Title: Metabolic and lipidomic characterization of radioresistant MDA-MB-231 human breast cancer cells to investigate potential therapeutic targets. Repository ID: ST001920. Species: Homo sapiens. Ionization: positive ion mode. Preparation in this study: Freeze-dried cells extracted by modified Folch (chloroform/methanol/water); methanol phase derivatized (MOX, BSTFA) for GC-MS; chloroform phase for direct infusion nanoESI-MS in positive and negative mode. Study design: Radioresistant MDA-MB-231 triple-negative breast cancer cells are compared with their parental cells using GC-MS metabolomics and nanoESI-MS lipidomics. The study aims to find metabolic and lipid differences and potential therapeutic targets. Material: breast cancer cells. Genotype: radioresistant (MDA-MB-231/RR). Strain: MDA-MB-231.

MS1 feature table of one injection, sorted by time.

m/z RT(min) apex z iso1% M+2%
821.7 1.32 2.0e4 - - -
807.1 1.32 1.8e4 - - -
806.4 1.32 2.1e4 - - -
920.9 1.32 1.9e4 - - -
817.2 1.32 3.7e4 - - -
816.5 1.32 3.3e4 - - -
799.1 1.32 3.1e4 - - -
790.0 1.32 3.1e4 - - -
734.6 1.32 2.9e4 - - -
796.6 1.32 2.6e4 - - -
624.0 1.32 2.1e4 - - -
628.0 1.32 2.1e4 - - -
600.9 1.32 2.0e4 - - -
671.0 1.32 1.9e4 - - -
586.3 1.32 3.3e4 - - -
703.2 1.32 2.4e4 - - -
826.1 1.32 2.2e4 - - -
894.5 1.32 2.2e4 - - -
639.3 1.32 2.1e4 - - -
834.2 1.32 2.0e4 - - -
598.5 1.32 1.9e4 - - -
562.8 1.32 3.1e4 - - -
797.5 1.32 2.9e4 - - -
590.8 1.32 2.7e4 - - -
768.4 1.32 2.4e4 1 60 -
836.4 1.32 2.2e4 - - -
532.1 1.33 3.0e4 - - -
607.1 1.33 2.6e4 - - -
616.2 1.33 2.2e4 - - -
828.5 1.33 1.9e4 1 79 -
895.9 1.33 3.8e4 1 52 -
758.9 1.33 3.4e4 - - -
720.2 1.33 3.0e4 1 52 -
820.5 1.33 2.8e4 1 54 -
718.5 1.33 2.8e4 - - -
606.9 1.33 2.7e4 - - -
687.1 1.33 2.3e4 - - -
508.6 1.33 2.3e4 - - -
591.5 1.33 1.9e4 - - -
627.0 1.33 3.0e4 - - -
612.8 1.33 2.7e4 - - -
624.0 1.33 2.2e4 - - -
706.5 1.33 2.2e4 - - -
563.1 1.33 3.3e4 - - -
593.9 1.33 3.1e4 - - -
1043.6 1.33 2.0e4 - - -
617.0 1.33 1.9e4 - - -
846.9 1.33 1.9e4 - - -
579.0 1.33 3.6e4 - - -
834.9 1.33 2.8e4 - - -
826.3 1.33 2.6e4 - - -
625.1 1.34 2.9e4 - - -
614.1 1.34 2.1e4 - - -
795.7 1.34 2.1e4 - - -
587.2 1.34 2.0e4 - - -
808.5 1.34 1.9e4 - - -
621.9 1.34 1.9e4 - - -
607.9 1.34 3.0e4 - - -
798.2 1.34 2.6e4 - - -
794.2 1.34 2.1e4 - - -
1027.5 1.34 2.1e4 - - -
1058.3 1.34 1.9e4 1 53 -
1055.2 1.34 1.9e4 - - -
1014.7 1.34 2.2e4 - - -
671.0 1.34 2.1e4 1 68 -
895.9 1.34 3.6e4 - - -
815.0 1.34 3.3e4 - - -
626.3 1.34 2.3e4 - - -
596.9 1.34 2.2e4 - - -
685.5 1.34 1.9e4 - - -
1009.0 1.35 3.2e4 - - -
1036.5 1.35 2.6e4 - - -
758.3 1.35 3.4e4 - - -
985.5 1.35 2.2e4 - - -
1169.5 1.35 1.9e4 1 83 -
1169.3 1.35 1.9e4 1 84 -
508.8 1.35 1.9e4 - - -
1167.9 1.35 1.9e4 - - -
793.3 1.35 1.9e4 - - -
817.2 1.35 3.3e4 - - -
782.6 1.35 2.6e4 - - -
721.4 1.35 2.4e4 1 57 -
522.0 1.35 1.9e4 - - -
608.8 1.35 3.9e4 - - -
687.3 1.35 3.1e4 - - -
1036.1 1.35 3.1e4 - - -
805.3 1.35 2.8e4 - - -
834.5 1.35 2.6e4 - - -
576.0 1.35 2.5e4 - - -
631.4 1.35 2.0e4 - - -
985.1 1.35 3.8e4 - - -
774.9 1.35 2.8e4 - - -
1035.5 1.35 2.8e4 - - -
808.6 1.35 2.7e4 1 68 -
684.1 1.36 3.2e4 - - -
703.1 1.36 2.4e4 - - -
777.1 1.36 2.0e4 - - -
746.5 1.36 3.5e4 - - -
799.8 1.36 3.5e4 - - -
1009.8 1.36 3.4e4 - - -
532.2 1.36 2.9e4 - - -
799.4 1.36 2.4e4 - - -
576.0 1.36 2.2e4 - - -
833.7 1.36 2.2e4 - - -
831.2 1.36 2.0e4 - - -
773.2 1.36 1.9e4 - - -
615.7 1.36 1.9e4 - - -
1037.1 1.36 2.8e4 - - -
826.4 1.36 2.0e4 1 63 -
1125.7 1.36 1.9e4 - - -
563.3 1.36 3.6e4 - - -
610.1 1.36 3.4e4 - - -
784.4 1.36 2.7e4 - - -
685.2 1.36 2.7e4 - - -
733.8 1.36 2.4e4 - - -
1032.1 1.36 2.0e4 1 91 -
772.8 1.36 1.9e4 - - -
896.9 1.36 2.5e4 - - -
1168.6 1.36 2.4e4 - - -
1071.9 1.36 1.9e4 1 71 -
1008.4 1.36 1.9e4 - - -
607.3 1.37 2.9e4 - - -
507.2 1.37 2.3e4 - - -
830.4 1.37 2.1e4 - - -
720.6 1.37 3.7e4 - - -
640.9 1.37 2.8e4 - - -
822.3 1.37 2.4e4 1 77 -
586.1 1.37 3.4e4 - - -
641.2 1.37 2.6e4 - - -
580.0 1.37 2.2e4 - - -
826.9 1.37 1.9e4 - - -
563.1 1.38 3.9e4 - - -
789.7 1.38 3.8e4 - - -
832.8 1.38 2.8e4 - - -
897.2 1.38 2.3e4 - - -
821.4 1.38 2.2e4 - - -
598.6 1.38 2.0e4 - - -
1015.4 1.38 2.2e4 - - -
894.7 1.38 2.1e4 - - -
895.6 1.38 3.3e4 - - -
615.0 1.38 2.7e4 - - -
613.3 1.38 2.7e4 - - -
582.9 1.38 2.4e4 - - -
783.2 1.38 2.2e4 - - -
564.3 1.38 2.6e4 - - -
577.5 1.38 2.5e4 - - -
827.8 1.38 2.4e4 - - -
592.8 1.39 3.8e4 - - -
819.7 1.39 3.8e4 - - -
815.0 1.39 2.8e4 - - -
840.7 1.39 2.3e4 - - -
746.7 1.39 2.1e4 - - -
629.0 1.39 2.1e4 1 55 -
671.1 1.39 1.9e4 - - -
818.0 1.39 3.4e4 - - -
807.6 1.39 1.9e4 - - -
1014.1 1.39 2.9e4 - - -
821.1 1.39 2.4e4 - - -
748.5 1.39 2.0e4 - - -
507.2 1.39 3.2e4 - - -
833.6 1.39 2.9e4 - - -
828.8 1.39 2.4e4 - - -
591.6 1.39 2.4e4 - - -
622.1 1.39 1.9e4 - - -
820.4 1.39 3.9e4 - - -
684.3 1.39 2.6e4 - - -
921.4 1.39 2.3e4 - - -
762.5 1.39 2.2e4 1 72 -
844.0 1.39 1.8e4 - - -
594.7 1.40 3.7e4 - - -
805.0 1.40 3.6e4 - - -
532.2 1.40 3.4e4 - - -
733.4 1.40 3.2e4 - - -
613.1 1.40 2.9e4 - - -
671.2 1.40 2.0e4 1 63 -
610.0 1.40 3.9e4 - - -
768.4 1.40 2.7e4 - - -
684.1 1.40 2.5e4 - - -
686.1 1.40 2.5e4 - - -
686.1 1.40 2.4e4 - - -
704.6 1.40 2.2e4 - - -
591.0 1.40 2.0e4 - - -
580.9 1.40 1.9e4 - - -
598.8 1.40 1.9e4 - - -
592.9 1.40 3.2e4 - - -
986.2 1.40 2.7e4 1 62 -
631.0 1.40 2.2e4 1 64 -
809.5 1.40 2.0e4 - - -
759.1 1.40 3.2e4 - - -
590.8 1.40 2.8e4 - - -
747.6 1.40 2.6e4 1 70 -
508.7 1.40 2.5e4 - - -
1008.4 1.40 2.4e4 - - -
687.6 1.40 2.1e4 - - -
843.0 1.40 1.9e4 - - -
1034.1 1.40 2.5e4 - - -
596.5 1.40 2.1e4 - - -
641.1 1.40 2.0e4 - - -
1038.0 1.41 1.9e4 - - -
523.4 1.41 1.9e4 - - -
